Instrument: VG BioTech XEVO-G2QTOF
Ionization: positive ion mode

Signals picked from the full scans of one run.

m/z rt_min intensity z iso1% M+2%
435.289 10.98 1.3e3 1 27 9
510.436 10.99 3.0e3 - - -
181.123 10.99 3.0e3 - - -
163.112 10.99 1.4e3 1 13 -
467.411 10.99 1.1e3 - - -
554.463 10.99 1.4e3 1 38 12
467.417 10.99 1.1e3 - - -
167.107 10.99 1.7e3 - - -
547.361 10.99 1.6e3 - - -
661.411 10.99 1.1e3 - - -
599.410 10.99 1.3e4 1 52 17
616.411 10.99 6.0e3 - - -
503.334 10.99 2.2e3 - - -
633.418 10.99 1.4e3 1 49 51
663.429 10.99 1.2e3 - - -
597.391 10.99 1.1e3 - - -
617.419 10.99 7.1e3 1 40 9
615.404 10.99 5.0e3 - - -
581.400 10.99 2.3e3 1 41 -
633.412 10.99 1.3e3 - - -
466.409 11.00 4.1e3 - - -
422.382 11.00 2.6e3 1 28 -
482.405 11.00 2.3e3 - - -
645.414 11.00 1.9e3 1 40 -
554.460 11.00 1.2e3 - - -
459.308 11.00 1.9e3 - - -
415.281 11.00 1.1e3 - - -
438.379 11.00 1.2e3 - - -
233.154 11.00 1.0e3 - - -
279.094 11.00 1.0e3 - - -
421.352 11.00 2.5e3 - - -
377.326 11.00 2.5e3 - - -
381.242 11.00 1.6e3 - - -
167.086 11.01 1.5e3 - - -
362.240 11.01 3.7e3 - - -
231.102 11.01 4.0e3 1 19 -
287.164 11.02 5.3e3 1 27 -
655.275 11.02 1.3e3 - - -
305.176 11.02 1.0e3 - - -
378.264 11.03 3.2e3 - - -
305.173 11.03 1.0e3 - - -
231.138 11.03 3.2e3 - - -
383.219 11.04 2.3e3 - - -
259.169 11.04 2.1e4 1 21 -
185.096 11.04 7.7e3 1 18 -
361.237 11.04 3.1e4 1 27 5
406.295 11.04 1.8e4 1 30 -
399.193 11.05 2.2e4 1 26 11
129.070 11.05 4.4e3 1 15 -
279.092 11.05 1.1e3 - - -
147.931 11.06 1.2e3 - - -
503.332 11.07 1.5e3 - - -
616.408 11.07 1.3e3 - - -
494.402 11.08 1.2e3 - - -
401.190 11.08 1.0e3 - - -
338.342 11.09 1.5e3 - - -
494.407 11.09 1.8e3 - - -
405.321 11.09 1.3e3 - - -
443.274 11.09 1.1e3 1 37 10
255.231 11.09 1.6e3 1 25 -
279.092 11.09 1.5e3 - - -
487.307 11.09 1.2e3 1 20 -
450.376 11.10 2.1e3 1 37 -
190.957 11.10 1.1e3 - - -
235.149 11.11 3.2e3 - - -
144.982 11.11 1.2e3 - - -
378.262 11.11 1.0e3 - - -
337.216 11.11 3.7e3 1 27 -
375.171 11.11 1.7e3 - - -
263.143 11.12 1.9e3 1 28 -
279.094 11.12 1.2e3 1 23 -
256.264 11.13 8.3e3 1 21 -
205.099 11.14 1.2e3 - - -
466.411 11.14 1.2e3 - - -
205.102 11.14 1.3e3 - - -
660.230 11.15 1.4e3 1 37 -
1241.534 11.15 4.6e3 1 80 35
621.270 11.15 5.0e4 1 43 12
659.228 11.15 3.3e3 - - -
270.280 11.16 2.4e3 - - -
279.096 11.16 1.2e3 - - -
620.263 11.17 7.3e3 - - -
279.093 11.17 1.3e3 1 21 -
282.279 11.18 2.5e4 1 24 3
265.253 11.18 2.8e3 - - -
247.242 11.18 1.7e3 - - -
615.394 11.19 1.4e3 - - -
265.250 11.19 1.1e3 - - -
381.243 11.22 1.2e3 - - -
599.410 11.22 6.3e3 1 45 13
593.276 11.23 1.6e4 1 41 10
592.269 11.24 3.9e3 - - -
271.274 11.27 1.2e3 - - -
593.274 11.28 1.6e3 - - -
599.410 11.30 8.3e3 1 45 13
181.122 11.30 1.5e3 - - -
479.279 11.30 3.6e3 1 27 5
661.410 11.30 2.9e3 - - -
381.243 11.30 1.9e3 - - -
615.404 11.30 1.7e3 - - -
451.287 11.30 1.1e3 1 25 -
299.201 11.31 1.1e3 1 12 -
561.376 11.31 1.2e3 1 39 -
662.415 11.32 1.3e3 - - -
338.343 11.32 1.0e3 - - -
517.354 11.32 1.4e3 - - -
524.452 11.32 1.3e3 1 34 -
480.426 11.33 2.5e3 - - -
338.342 11.33 1.5e3 - - -
473.325 11.34 1.6e3 1 26 -
391.342 11.34 1.4e3 - - -
436.399 11.34 3.6e3 1 23 -
429.298 11.34 1.4e3 1 29 -
385.271 11.34 1.1e3 - - -
338.335 11.34 1.0e3 - - -
399.188 11.38 1.2e3 - - -
361.234 11.38 1.1e3 - - -
661.411 11.40 2.4e3 - - -
600.413 11.40 3.6e3 1 25 -
623.286 11.40 1.2e3 - - -
479.280 11.40 1.7e3 1 49 -
599.410 11.40 7.9e3 - - -
181.122 11.40 1.3e3 - - -
662.413 11.40 1.2e3 - - -
615.405 11.41 1.7e3 1 50 -
381.243 11.41 1.5e3 - - -
478.411 11.42 1.3e3 - - -
361.237 11.45 1.6e3 - - -
279.094 11.45 1.4e3 - - -
567.423 11.47 1.4e3 1 58 -
656.279 11.48 1.4e3 - - -
645.249 11.48 6.6e3 1 41 18
622.279 11.48 2.5e3 - - -
655.277 11.49 3.9e3 - - -
639.282 11.49 2.7e3 1 53 14
623.284 11.49 2.1e3 1 32 -
607.293 11.49 1.6e5 1 41 10
651.281 11.49 1.6e3 1 51 -
1212.572 11.49 1.3e3 - - -
671.266 11.49 1.0e3 1 51 -
1213.577 11.49 1.4e4 1 82 36
606.285 11.49 9.3e3 - - -
1251.539 11.49 2.5e3 1 90 51
638.271 11.49 1.4e3 - - -
647.247 11.50 1.2e3 - - -
639.271 11.50 1.2e3 1 48 -
284.296 11.52 2.2e3 - - -
310.312 11.52 8.0e3 1 24 -
319.300 11.55 1.2e3 1 18 -
336.327 11.55 1.3e3 - - -
279.091 11.61 1.2e3 - - -
406.296 11.61 2.7e3 - - -
429.240 11.63 1.1e3 - - -
391.283 11.64 1.2e3 - - -
399.193 11.65 2.2e3 - - -
607.298 11.65 2.1e3 - - -
897.587 11.67 1.1e3 1 31 26
361.239 11.67 1.1e3 - - -
279.093 11.67 1.4e3 - - -
853.565 11.68 1.2e3 - - -
361.239 11.69 1.1e3 - - -
765.524 11.70 1.5e3 - - -
764.538 11.70 2.6e3 - - -
766.515 11.71 1.5e3 - - -
786.465 11.72 5.0e3 1 47 -
679.347 11.72 1.1e3 - - -
738.480 11.73 1.3e3 - - -
585.452 11.73 8.8e3 1 42 -
759.408 11.73 2.1e3 - - -
792.563 11.73 6.9e3 1 53 -
785.461 11.73 1.0e4 - - -
764.531 11.73 7.2e3 1 56 -
834.574 11.74 1.2e3 - - -
719.379 11.74 1.4e3 1 56 20
679.346 11.74 1.0e3 - - -
759.415 11.75 1.6e3 1 74 16
607.293 11.77 1.2e3 1 32 -
361.238 11.78 1.2e3 - - -
279.093 11.79 1.4e3 - - -
399.193 11.81 1.7e3 - - -
279.094 11.83 1.5e3 1 21 -
399.194 11.90 1.8e3 - - -
338.343 11.96 5.0e4 1 25 4
321.316 11.96 4.7e3 1 24 -
303.306 11.96 1.2e3 - - -
228.195 11.97 1.1e3 - - -
188.958 11.99 1.2e3 - - -
188.958 12.04 1.1e3 - - -
813.494 12.04 3.0e3 1 54 -
792.563 12.05 1.6e3 - - -
361.238 12.05 1.3e3 - - -
613.490 12.05 1.3e3 - - -
820.597 12.06 1.1e3 - - -
610.185 12.06 1.1e3 - - -
793.565 12.06 1.0e3 - - -
613.484 12.07 1.8e3 - - -
190.959 12.12 1.2e3 - - -
279.095 12.14 1.4e3 - - -
399.191 12.17 1.2e3 - - -
279.093 12.19 1.2e3 - - -
